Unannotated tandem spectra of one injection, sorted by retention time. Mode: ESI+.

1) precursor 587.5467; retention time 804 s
587.5493 100
584.5043 17
585.5345 13
585.4999 12
308.1266 7
574.4187 6
294.1114 5
378.2110 3
393.2218 2
575.4365 2
585.2868 2
121.1001 2
309.1382 2
333.1876 2
188.1104 2
174.0939 2
421.2576 2
546.3949 2
563.9561 2
392.2272 1
175.1335 1
277.1785 1
278.1204 1
460.4118 1
544.1915 1
576.4509 1
286.2286 1
334.2256 1
385.1975 1
447.9109 1
532.3836 1
165.0886 1
188.0336 1
337.1697 1
521.9754 1

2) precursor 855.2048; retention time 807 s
855.2075 100
446.1429 10
355.0728 9
357.0670 7
852.4200 7
616.8373 6
853.6016 6
371.0929 5
372.1028 5
361.0372 5
118.9690 5
496.3344 5
850.9973 5
356.0945 5
485.2887 5
300.0152 4
852.2450 4
430.3842 4
851.9826 4
207.0332 4
373.1056 4
685.5432 4
286.8050 4
715.5412 4
451.2946 4
592.5179 4
840.3358 4
419.0823 4
225.9732 3
819.1688 3
853.2382 3
224.0645 3
392.2494 3
773.2270 3
801.4912 3
851.5724 3

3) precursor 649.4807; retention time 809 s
649.4794 100
646.5294 13
468.3569 10
647.5188 8
646.4809 7
647.4601 5
635.5652 5
365.2680 5
310.1500 5
647.4296 4
647.6676 4
118.0896 4
469.3584 4
197.1229 4
293.1921 4
489.3905 4
320.1941 4
646.6384 4
647.1068 4
368.2210 3
205.1087 3
363.1655 3
396.3215 3
629.5327 3
614.9012 3
356.1920 3
447.3172 3
628.7643 3
646.9486 3
236.9359 3
400.9856 3
553.3563 3
629.3625 3
634.2484 3
647.2661 3
268.2099 3

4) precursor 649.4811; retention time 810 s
649.4802 100
468.3569 12
647.4418 12
647.5056 12
204.1094 8
628.7542 7
646.5176 6
409.2515 6
448.8612 6
646.4501 5
485.3498 4
350.1865 4
547.3647 4
320.8670 4
341.1833 4
347.6609 4
469.3741 4
632.4958 4
393.3560 3
526.5673 3
634.4690 3
113.0705 3
408.3704 3
238.8749 3
341.8981 3
321.2160 3
359.6888 3
475.3141 3
647.6762 3
80.9470 3
86.0942 3
98.0200 3
344.2305 3
366.1995 3
515.4085 3
219.0957 2

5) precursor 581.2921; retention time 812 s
452.3621 100
453.3626 28
581.2921 26
164.9252 13
303.2267 9
301.2134 9
578.4678 6
538.0025 6
186.0723 6
307.1590 5
318.2858 5
191.9948 4
314.3300 4
562.5356 4
579.0861 4
297.2953 4
453.2778 4
564.5451 4
283.2792 4
327.1983 4
189.0555 4
577.5057 4
83.0597 4
155.1255 4
546.5181 4
572.2109 4
282.2838 3
462.3440 3
471.3333 3
265.2695 3
241.0727 3
265.2453 3
516.5214 3
579.4577 3
302.2192 3
452.2997 3

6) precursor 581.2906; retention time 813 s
452.3627 100
581.2961 16
301.2185 14
453.3572 14
164.9205 12
578.4832 11
454.3947 6
579.4663 5
453.3089 5
445.3751 5
262.2462 4
564.5504 4
142.9424 4
212.9234 4
563.5189 4
578.3385 4
565.5557 4
470.3803 4
562.4092 4
253.3037 4
301.1902 3
579.1949 3
214.9663 3
252.1727 3
296.2562 3
303.2272 3
304.2427 3
452.2802 3
512.8365 3
566.2631 3
579.2835 3
187.0710 3
188.9944 3
366.1745 3
563.4758 3
578.5875 3

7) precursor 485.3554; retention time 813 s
485.3614 100
119.0054 48
455.3545 14
212.1426 12
132.0997 11
483.4399 11
90.9745 10
430.4076 10
469.1432 9
442.9554 8
482.4237 8
483.1953 6

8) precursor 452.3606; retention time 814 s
452.3631 100
187.0405 19
186.0672 10
411.3607 9
173.1322 8
319.3813 7
226.2295 6
419.3328 5
368.9556 5
346.8742 4
413.3377 4
433.4257 4

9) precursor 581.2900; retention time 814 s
452.3629 100
453.3695 26
164.9202 13
578.5767 9
578.4999 8
262.2565 6
456.2416 6
301.2162 6
302.2222 6
562.4978 5
264.2757 5
579.5146 5
301.1951 5
303.2277 5
247.2342 5
129.0654 4
237.0817 4
299.2050 4
430.3876 4
454.3743 4
388.2838 4
579.4518 4
133.0887 4
323.3050 4
562.9086 4
106.0492 4
452.2858 4
134.1018 3
138.0504 3
578.4540 3
284.2596 3
429.3653 3
242.1139 3
254.2756 3
301.1466 3
549.4990 3

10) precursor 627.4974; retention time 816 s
627.4954 100
625.4836 12
347.2538 5
467.3100 4
624.4813 3
101.0702 3
369.3220 3
585.0197 3
123.1157 2
267.1780 2
582.3779 2
102.9589 2
625.5367 2
345.1853 2
619.9202 2
621.4070 2
625.0684 2
231.0330 2
349.2690 2
610.4809 2
256.1328 2
372.1127 2
470.2415 2
553.3696 2
319.2222 2
355.0712 2
369.1929 2
546.3752 2
585.2739 2
607.4982 2

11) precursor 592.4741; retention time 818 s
592.4750 100
590.4714 61
576.4422 34
202.1254 15
548.4141 14
590.4210 11
589.5188 9
577.4441 8
189.1157 5
581.5690 5
589.5665 4
316.1324 4
142.9449 4
236.1089 4
511.7967 4
138.0619 3
172.0760 3
563.4349 3
576.5049 3
223.0964 3
226.9487 3
237.0913 3
577.5436 3
326.1725 3
549.4142 3
218.1482 3
307.1611 3
493.2827 3
578.4509 3
216.1390 3
247.1613 3
516.3947 3
85.0733 3
214.1313 3
292.1387 3
477.3086 3

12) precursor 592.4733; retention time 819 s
592.4741 100
590.4743 98
576.4362 16
577.4531 8
202.1209 8
574.4407 5
548.4062 4
589.5060 4
323.1462 3
308.1349 3
590.3918 3
142.9365 3
532.3984 3
563.4462 3
589.4566 3
578.4401 3
588.5078 3
159.0743 2
533.2675 2
549.4331 2
564.4417 2
570.1220 2
536.4155 2
175.0874 2
530.4111 2
576.5428 2
174.0919 2
184.8852 2
303.1800 2
511.2924 2
576.3915 2
589.5596 2
156.0813 2
164.9239 2
188.1144 2
189.1086 2

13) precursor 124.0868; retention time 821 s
124.0864 100
83.0582 5

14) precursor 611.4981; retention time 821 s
611.5021 100
609.4799 34
608.4282 21
370.2305 20
263.1578 18
282.3070 7
609.3508 7
609.4135 7
166.1327 7
161.1331 6
170.0456 6
319.2328 6
419.8555 5
282.2764 5
332.2626 4
511.4144 4
521.5836 4
275.8756 4
592.6866 4
372.2385 4
157.1028 4
164.9127 4
264.1652 4
309.2786 4
455.5005 4
476.8103 4
608.3562 4
182.1283 3
513.4856 3
609.6629 3
311.2809 3
420.2583 3
609.5677 3
496.9906 3
540.4346 3
451.4950 3

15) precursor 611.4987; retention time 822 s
611.5027 100
609.4810 41
608.4198 38
609.4183 31
608.6780 19
520.5938 15
608.4866 11
264.1661 10
370.2346 10
511.3882 8
198.1274 8
608.9600 8
333.2743 7
609.6761 7
472.3980 7
226.8681 7
405.1015 7
407.3340 6
167.0568 6
282.3147 6
609.0766 6
375.1030 6
473.3820 6
565.6725 6
190.9011 5
200.1028 5
225.2498 5
230.1549 5
336.9232 5
471.3743 5
608.6391 5
492.8904 5
134.9702 5
330.2510 5
521.5791 5
609.2244 5

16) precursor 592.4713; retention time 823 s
592.4715 100
590.4738 99
576.4379 27
590.5258 14
577.4465 13
589.5519 13
590.4239 10
548.4128 9
589.4648 8
589.4865 8
589.3895 7
511.2788 7
255.1319 6
548.0944 5
93.0733 4
282.1483 4
252.2424 4
439.7774 4
588.5616 4
191.8940 4
576.3893 4
578.4509 4
393.2603 4
414.0186 4
134.0785 3
233.0667 3
287.1228 3
535.4714 3
142.9327 3
525.3298 3
590.3126 3
174.0905 3
434.2694 3
478.3409 3
201.1585 3
366.2004 3

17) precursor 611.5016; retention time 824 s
611.4973 100
608.4189 41
609.4191 26
609.4795 19
282.3170 18
223.1258 10
608.6783 9
471.3761 7
608.9005 7
370.2496 7
268.2967 7
546.2504 7
184.1458 6
218.9183 6
264.1574 6
291.0902 6
327.2585 6
609.1485 6
609.6692 6
330.2504 6
520.6008 6
514.3813 5
609.0652 5
217.0820 5
469.3756 5
499.3485 5
205.1112 5
311.2368 5
327.2281 5
511.3896 5
159.1157 4
194.9745 4
554.2393 4
101.0697 4
333.2819 4
370.2239 4

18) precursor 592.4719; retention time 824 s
592.4695 100
590.4752 79
576.4417 42
577.4423 24
548.4087 21
589.4946 12
164.9189 10
589.5590 9
295.1240 8
106.0687 7
291.2577 7
590.5523 7
203.1239 6
392.2204 6
142.9397 6
194.0558 5
325.1765 5
588.0573 5
512.2834 5
547.4200 5
160.9487 4
218.1488 4
192.1776 4
214.0873 4
309.3297 4
158.9854 4
188.1082 4
545.1898 4
551.4261 4
172.0751 4
174.1250 4
294.1131 4
221.0822 3
589.3881 3
507.4209 3
216.9120 3

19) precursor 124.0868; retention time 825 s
124.0862 100
123.0905 13
124.0385 7
123.0555 3

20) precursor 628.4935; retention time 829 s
560.4982 100
561.5027 38
625.5712 26
626.4626 22
90.9770 20
625.4061 18
626.5541 17
217.1444 13
345.2439 13
510.3205 12
579.5319 12
409.2661 11
221.0240 11
625.4786 11
226.9503 10
106.9631 10
580.4581 10
347.2607 10
371.1039 10
216.1443 9
485.2699 9
271.7393 8
557.4081 8
135.0798 7
232.8918 7
352.2925 7
523.6078 7
317.2885 7
560.4127 7
610.5468 7

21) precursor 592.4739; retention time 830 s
592.4744 100
590.4734 37
576.4358 35
577.4404 19
589.3936 8
217.1436 7
589.4467 7
548.4129 7
202.1236 7
578.4341 6
589.5640 6
348.2498 6
588.5416 6
164.9204 5
548.4752 5
203.1270 4
280.2622 4
578.3267 4
142.9357 4
518.0435 4
576.3301 4
550.3914 4
135.0049 3
527.9576 3
172.0761 3
533.4008 3
558.4061 3
188.1058 3
224.1050 3
511.2726 3
226.2517 3
255.0620 3
285.1081 3
399.8922 3
469.0515 3
490.3749 3

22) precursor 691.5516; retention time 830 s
691.5483 100
688.5664 4
687.5427 4
495.8266 3
415.2768 3
354.2689 3
561.5049 3
353.2689 3
689.6182 2
560.5006 2
688.5092 2
634.4400 2
670.5342 2
299.2522 2
313.2843 2
415.3107 2
688.6304 2
244.8376 2
427.2590 2
676.5215 2
208.1716 2
601.5322 2
689.5616 2
101.0705 2
264.8495 2
375.2830 2
525.3209 2
652.9484 2
672.5258 2
102.1262 2
557.7557 2
688.1853 2
417.2894 2
687.1320 2
124.0839 1
380.2924 1

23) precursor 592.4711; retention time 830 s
592.4733 100
576.4423 49
590.4709 29
577.4445 20
202.1223 19
188.1079 10
578.4510 10
548.4054 7
589.5588 5
173.0790 4
188.0789 4
319.0104 4
564.4479 3
589.4669 3
589.4965 3
142.9409 3
153.8506 3
226.1392 3
253.1385 3
588.5469 3
532.4153 3
565.4408 3
123.0443 3
218.1525 3
589.4006 3
83.0834 2
255.0654 2
523.4211 2
258.8857 2
379.2218 2
161.0884 2
589.8892 2
575.4364 2
106.9644 2
310.3160 2
493.1767 2

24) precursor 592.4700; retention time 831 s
592.4718 100
576.4399 37
577.4407 18
590.4732 17
202.1224 8
589.5611 5
548.4033 4
189.1126 4
217.1431 3
578.4268 3
589.3937 3
589.5134 3
188.1044 2
550.4143 2
563.4338 2
589.4522 2
549.4105 2
174.0922 2
241.0668 2
554.3815 2
590.3869 2
503.5135 2
548.4470 2
434.2716 1
90.9766 1
226.0900 1
278.1553 1
425.0265 1
586.5298 1
590.5648 1
171.1006 1
338.1805 1
343.1698 1
425.1811 1
511.3069 1
159.0693 1

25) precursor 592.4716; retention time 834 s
592.4711 100
576.4420 27
577.4453 13
202.1239 7
590.4772 7
548.4105 5
578.4433 4
217.1471 4
188.1057 3
549.4183 2
532.4240 2
589.4454 2
589.5521 2
203.1237 2
174.0911 1
310.1449 1
173.0827 1
210.0954 1
562.4207 1
392.2181 1
216.1383 1
589.5233 1
227.0705 1
292.3063 1
278.1138 1
564.4271 1
191.0051 1
282.0998 1
323.1496 1
521.3820 1
542.0276 1
142.9274 1
173.1128 1
219.0727 1
423.1430 1
322.1385 1

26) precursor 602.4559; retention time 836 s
602.4579 100
321.1393 26
446.2760 20
516.3590 14
599.5343 14
322.1405 12
517.3511 11
572.4074 11
600.5482 11
599.4969 10
600.5131 9
535.4367 8
346.1501 8
572.2604 8
405.1959 7
289.1348 7
584.5484 7
576.4982 7
598.5179 7
349.1300 6
373.1968 6
80.9488 6
238.1227 6
460.2812 6
530.3718 6
540.4689 6
543.2965 6
544.3663 6
599.3364 6
503.2773 5
558.9892 5
163.1533 5
293.1433 5
415.3687 5
539.2788 5
280.1359 5

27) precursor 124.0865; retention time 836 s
124.0876 100
123.0920 27
124.0400 3
123.8941 3

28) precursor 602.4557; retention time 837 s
602.4579 100
321.1366 17
322.1425 9
323.1523 7
599.4856 7
502.3226 6
338.1676 6
474.3165 6
237.1110 5
599.5504 5
595.0463 5
350.1960 4
461.2899 4
201.1284 4
446.3020 4
336.1471 4
475.3210 4
227.1676 4
144.1104 3
309.1381 3
434.9309 3
293.1444 3
339.1805 3
600.4678 3
362.2642 3
446.2749 3
232.2776 3
158.9632 3
316.1648 3
558.3937 3
277.1339 3
334.1748 3
298.9718 3
343.2314 3
406.2180 3
439.0680 3

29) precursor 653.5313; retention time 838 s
653.5311 100
651.5748 9
651.4797 9
586.5184 6
151.0752 4
651.9478 4
121.0991 3
602.4669 3
116.0804 3
575.3505 3
597.0790 3
610.9469 3
650.4788 3
651.6981 3
232.1293 2
486.0076 2
263.1387 2
282.2730 2
323.2492 2
627.4318 2
239.1248 2
374.9437 2
639.5826 2
650.4489 2
346.0416 2
477.0180 2
650.5547 2
379.2489 2
618.4843 2
581.4694 2
588.5003 2

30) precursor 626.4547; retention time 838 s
626.4553 100
366.2077 11
295.1294 7
560.4895 7
338.1900 6
350.1704 6
610.4237 6
137.1364 5
624.4537 5
226.9460 5
582.3920 5
624.5455 5
303.1354 5
322.1163 5
293.1124 4
149.1294 4
352.1881 4
170.0991 4
446.2675 4
321.2374 4
611.4191 4
121.1020 4
286.1462 4
420.7904 4
596.4172 4
231.1354 4
391.0460 4
415.1039 4
461.2737 4
373.1974 3
307.1149 3
318.1687 3
475.2860 3
499.8200 3
611.4589 3
474.2943 3

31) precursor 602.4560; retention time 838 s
602.4545 100
322.1371 18
321.1310 14
600.5049 13
405.2266 12
320.1430 11
293.1492 10
599.4423 10
323.1437 10
322.0398 9
433.2719 9
572.3934 9
285.2570 7
294.1498 7
308.1874 7
536.3235 7
587.4133 7
544.3888 7
599.5176 7
348.2577 7
264.1408 7
334.1453 7
590.4432 6
133.0956 6
165.0891 6
377.1873 6
469.3138 6
226.9542 6
249.1481 6
278.1177 6
545.3641 6
383.0660 6
461.2882 6
585.5186 6
348.1437 5
333.2548 5

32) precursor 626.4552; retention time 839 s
626.4519 100
366.2114 18
367.1978 17
611.4402 16
353.1965 13
338.1692 11
202.1247 9
306.1465 9
610.4155 9
560.4978 9
81.0707 9
324.1695 9
338.9859 8
576.4398 8
247.8382 8
612.4461 8
223.0691 8
557.3888 7
311.6712 7
583.3880 7
474.2971 7
184.8873 7
347.2507 7
466.6956 7
347.1667 6
363.1825 6
624.1859 6
307.1372 6
155.1297 6
350.1723 6
402.2832 6
455.1940 6
264.2605 5
356.2525 5
407.2575 5
378.2068 5

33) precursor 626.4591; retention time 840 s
626.4590 100
345.2434 18
226.9481 15
401.1361 14
610.4153 13
353.1962 12
366.2016 12
202.1226 11
320.1446 11
278.1266 11
331.2649 11
352.1912 10
444.4507 10
367.3170 10
589.3870 10
610.3785 10
343.2224 9
420.2602 9
421.2541 9
201.0901 9
338.1728 9
341.2449 8
184.8849 8
345.8206 8
302.1542 8
323.1499 8
560.5101 8
149.1344 7
321.1674 7
282.0570 7
275.1709 7
325.1663 7
350.1809 7
579.4100 7
346.2414 6
351.1872 6

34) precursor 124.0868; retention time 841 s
124.0878 100
123.0898 14
123.9645 7
123.0554 3
124.0388 3

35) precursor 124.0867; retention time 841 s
124.0856 100
120.0392 4

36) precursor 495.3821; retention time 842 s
495.3812 100
158.9752 27
369.7208 16
493.3221 16
162.9969 15
209.1192 14
101.0713 13
426.8141 13
327.8158 12
271.1777 11
476.4801 11
247.1715 11
277.8980 11
455.0137 10
381.8007 10
407.1774 10
489.7971 10
184.8849 9
327.2340 9
90.9771 8
475.4098 8
493.2425 8
412.3224 8
326.8694 7
80.9460 7
427.1241 7
416.3966 6
284.8132 5

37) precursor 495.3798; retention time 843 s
495.3844 100
158.9665 27
90.9774 23
184.8874 17
126.0228 16
83.0840 14
326.8735 13
493.2856 12
489.7340 11
318.7928 11
340.2347 10
489.8012 10
493.4330 10
475.4011 9
492.3850 9
475.4772 8
326.8375 8
326.7994 6
357.0394 6

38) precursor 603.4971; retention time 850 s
603.4949 100
347.2598 17
162.9972 10
601.5279 9
132.1002 8
218.9154 7
164.9127 6
167.0092 6
540.8608 6
283.0848 6
177.0612 5
406.2422 5
493.9272 5
215.1449 5
348.2605 5
314.1272 5
282.3155 5
339.2851 5
376.2009 5
600.9274 5
184.8654 5
454.5038 5
601.3432 5
600.4339 4
532.9962 4
542.4843 4
544.3804 4
502.3466 4
191.0674 4
319.2113 4
584.3290 4
584.4897 4
601.4825 4
230.9803 4
437.1992 3
281.2425 3

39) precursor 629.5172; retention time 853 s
629.5133 100
627.4894 8
626.4818 6
626.5302 5
161.0213 4
347.2573 4
562.5093 4
354.8955 4
626.9146 4
226.9503 3
283.0357 3
154.0641 3
428.0445 3
282.1233 3
626.4014 3
349.2683 2
147.9939 2
441.0201 2
626.3391 2
90.9760 2
345.0645 2
348.3175 2
411.3655 2
421.9189 2
495.2625 2
515.3380 2
326.9628 2
435.2397 2
160.1315 2
370.2502 2
569.4012 2
578.4542 2
627.4036 2
331.2626 2
349.1846 2
292.1337 1

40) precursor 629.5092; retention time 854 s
629.5103 100
627.4944 18
347.2600 13
158.9658 11
562.5107 9
626.3929 9
226.9551 8
495.3944 6
169.9783 6
298.9686 5
495.0379 5
216.9187 5
445.1184 5
627.5952 5
226.0535 5
364.8850 4
575.5310 4
626.4318 4
330.2536 4
561.5038 4
210.0919 4
320.1346 4
621.2037 4
255.0823 4
371.1016 4
566.4601 4
328.2310 3
393.1871 3
621.9383 3
217.1439 3
206.1181 3
626.4864 3
626.8440 3

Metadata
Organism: Mus musculus
Acquired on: maXis
Preparation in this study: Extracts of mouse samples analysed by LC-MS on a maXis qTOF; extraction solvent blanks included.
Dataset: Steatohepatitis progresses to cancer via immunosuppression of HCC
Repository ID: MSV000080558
